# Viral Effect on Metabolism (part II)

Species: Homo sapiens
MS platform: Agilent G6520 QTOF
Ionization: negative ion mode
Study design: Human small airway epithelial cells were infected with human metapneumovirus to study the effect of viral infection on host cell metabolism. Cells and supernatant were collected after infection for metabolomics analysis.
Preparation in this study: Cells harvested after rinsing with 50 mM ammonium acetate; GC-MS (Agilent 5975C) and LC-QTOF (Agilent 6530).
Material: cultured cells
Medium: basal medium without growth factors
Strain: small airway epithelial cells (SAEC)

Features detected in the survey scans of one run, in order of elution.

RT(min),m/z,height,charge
2.38,826.531,2.0e3,1
2.38,746.527,2.0e3,-
2.38,657.485,1.6e3,-
2.38,840.571,1.5e3,-
2.38,659.499,1.5e3,-
2.38,870.613,1.4e3,-
2.38,731.540,1.3e3,-
2.38,880.576,1.3e3,1
2.38,727.997,1.1e3,-
2.38,669.448,1.1e3,-
2.38,994.031,1.0e3,-
2.38,860.613,9.3e2,-
2.40,733.544,2.7e3,-
2.40,618.482,2.7e3,1
2.40,770.565,2.7e3,-
2.40,729.557,2.1e3,-
2.40,642.482,1.7e3,-
2.40,687.534,1.6e3,-
2.40,211.132,1.4e3,-
2.40,257.239,1.2e3,-
2.40,798.536,1.2e3,-
2.40,703.541,1.1e3,-
2.40,614.454,1.1e3,-
2.40,588.440,9.4e2,-
2.40,721.495,9.2e2,-
2.40,419.245,9.1e2,-
2.41,734.536,2.6e3,-
2.41,556.324,2.6e3,-
2.41,582.354,2.2e3,-
2.41,554.336,2.1e3,-
2.41,542.346,2.0e3,-
2.41,580.358,1.8e3,-
2.41,179.070,1.6e3,-
2.41,212.074,1.3e3,-
2.41,447.272,9.5e2,-
2.41,151.047,9.2e2,-
2.43,122.968,1.9e3,-
2.43,180.991,1.6e3,-
2.43,581.366,1.5e3,-
2.43,135.047,1.2e3,-
2.45,433.294,2.0e3,-
2.45,188.939,1.3e3,-
2.46,296.083,2.9e3,-
2.46,720.498,1.4e3,-
2.48,670.478,1.9e3,-
2.48,215.039,1.1e3,-
2.48,386.817,1.1e3,-
2.50,332.058,1.1e3,-
2.51,380.977,1.7e3,-
2.51,194.984,9.8e2,-
2.53,660.462,2.3e3,1
2.53,644.465,1.7e3,1
2.53,762.556,1.1e3,-
2.53,407.280,1.1e3,-
2.53,354.852,9.5e2,-
2.55,894.943,2.7e3,-
2.56,530.964,1.7e3,-
2.56,365.267,1.2e3,-
2.56,732.513,1.0e3,-
2.56,271.024,9.7e2,-
2.58,138.942,1.7e3,-
2.58,274.054,1.5e3,-
2.58,134.973,1.2e3,-
2.58,211.066,1.2e3,-
2.60,307.012,1.4e3,-
2.60,341.025,1.1e3,-
2.60,208.934,1.1e3,-
2.61,494.968,2.4e3,-
2.61,325.020,2.2e3,-
2.61,480.972,1.6e3,-
2.61,119.136,1.3e3,-
2.61,208.936,1.2e3,-
2.61,341.031,1.2e3,-
2.61,237.090,9.9e2,-
2.63,339.033,2.3e3,-
2.63,269.044,1.2e3,-
2.65,353.048,2.1e3,-
2.65,232.924,1.6e3,-
2.65,204.913,1.4e3,-
2.65,173.957,1.4e3,-
2.66,194.986,1.4e3,-
2.66,165.022,1.1e3,-
2.66,156.950,1.0e3,-
2.66,210.920,9.5e2,-
2.66,138.021,9.1e2,-
2.68,694.955,2.8e3,1
2.68,430.973,2.5e3,-
2.68,580.962,1.3e3,-
2.68,365.262,1.0e3,-
2.70,263.041,2.1e3,-
2.70,345.087,1.1e3,-
2.71,644.958,2.7e3,-
2.71,274.052,1.7e3,-
2.71,261.057,1.6e3,-
2.71,114.925,9.4e2,-
2.73,489.275,2.8e3,1
2.73,564.403,1.5e3,-
2.73,659.512,1.2e3,-
2.73,287.099,1.0e3,-
2.73,234.047,9.1e2,-
2.75,394.975,2.2e3,-
2.75,821.540,2.2e3,1
2.75,825.560,1.9e3,1
2.75,819.526,1.8e3,-
2.75,111.020,1.5e3,-
2.75,820.554,1.5e3,-
2.76,594.961,2.6e3,1
2.76,793.505,2.5e3,1
2.76,506.289,2.2e3,1
2.76,778.563,1.2e3,-
2.78,286.102,2.3e3,-
2.78,194.935,1.6e3,-
2.78,305.054,1.1e3,-
2.78,194.058,9.6e2,-
2.78,186.975,9.4e2,-
2.80,544.964,2.6e3,-
2.80,480.968,2.0e3,-
2.80,344.981,1.7e3,-
2.80,289.074,1.4e3,-
2.80,759.519,1.3e3,-
2.80,596.332,1.1e3,-
2.80,791.513,9.4e2,-
2.81,135.049,2.6e3,-
2.81,767.487,2.5e3,-
2.81,768.502,1.3e3,-
2.83,741.471,1.6e3,-
2.85,365.247,1.8e3,-
2.85,409.262,1.4e3,-
2.85,453.286,1.0e3,-
2.85,125.006,9.8e2,-
2.86,188.940,1.2e3,-
2.86,715.479,1.1e3,-
2.88,315.252,9.3e2,-
2.90,530.321,2.8e3,1
2.90,763.340,1.0e3,-
2.90,329.083,1.0e3,-
2.90,234.047,9.5e2,-
2.91,321.210,2.8e3,-
2.91,513.309,2.3e3,-
2.91,506.320,1.3e3,-
2.91,404.103,1.2e3,-
2.91,528.305,1.2e3,-
2.93,709.371,1.6e3,-
2.93,557.335,1.5e3,1
2.93,807.424,1.4e3,-
2.93,691.455,1.4e3,1
2.93,818.579,1.0e3,-
2.95,444.971,2.5e3,-
2.95,504.306,2.1e3,-
2.95,307.194,1.1e3,-
2.96,380.975,2.6e3,-
2.96,255.026,1.7e3,-
2.96,61.989,1.4e3,-
2.96,352.853,9.4e2,-
2.98,288.071,2.9e3,-
2.98,303.068,2.1e3,-
2.98,526.290,1.1e3,-
2.98,524.274,9.2e2,-
3.00,485.278,2.4e3,1
3.00,174.956,1.2e3,-
3.01,501.273,1.2e3,-
3.01,477.285,1.1e3,-
3.01,367.216,1.0e3,-
3.01,529.300,1.0e3,-
3.01,287.102,1.0e3,-
3.01,458.263,9.9e2,-
3.05,693.468,1.5e3,-
3.05,438.292,1.2e3,-
3.05,265.034,1.1e3,-
3.06,244.985,1.2e3,-
3.08,279.162,2.7e3,-
3.08,474.262,2.0e3,-
3.08,651.294,1.2e3,-
3.08,365.102,1.1e3,-
3.08,395.388,1.0e3,-
3.08,257.051,1.0e3,-
3.10,248.052,1.4e3,-
3.10,291.101,1.1e3,-
3.11,339.199,2.5e3,-
3.11,448.257,9.5e2,-
3.13,211.065,1.6e3,-
3.13,257.047,1.3e3,-
3.15,393.372,2.0e3,1
3.15,365.108,1.2e3,-
3.15,306.062,1.0e3,-
3.16,607.263,1.9e3,-
3.16,181.068,9.2e2,-
3.18,116.999,1.1e3,-
3.20,205.054,1.7e3,-
3.21,325.020,1.7e3,-
3.21,174.058,1.3e3,-
3.21,345.090,1.2e3,-
3.23,271.084,2.7e3,1
3.25,305.032,9.2e2,-
3.26,312.168,1.4e3,-
3.30,339.325,1.7e3,1
3.30,181.071,1.1e3,-
3.31,275.105,1.4e3,-
3.31,192.069,1.1e3,-
3.33,202.054,1.3e3,-
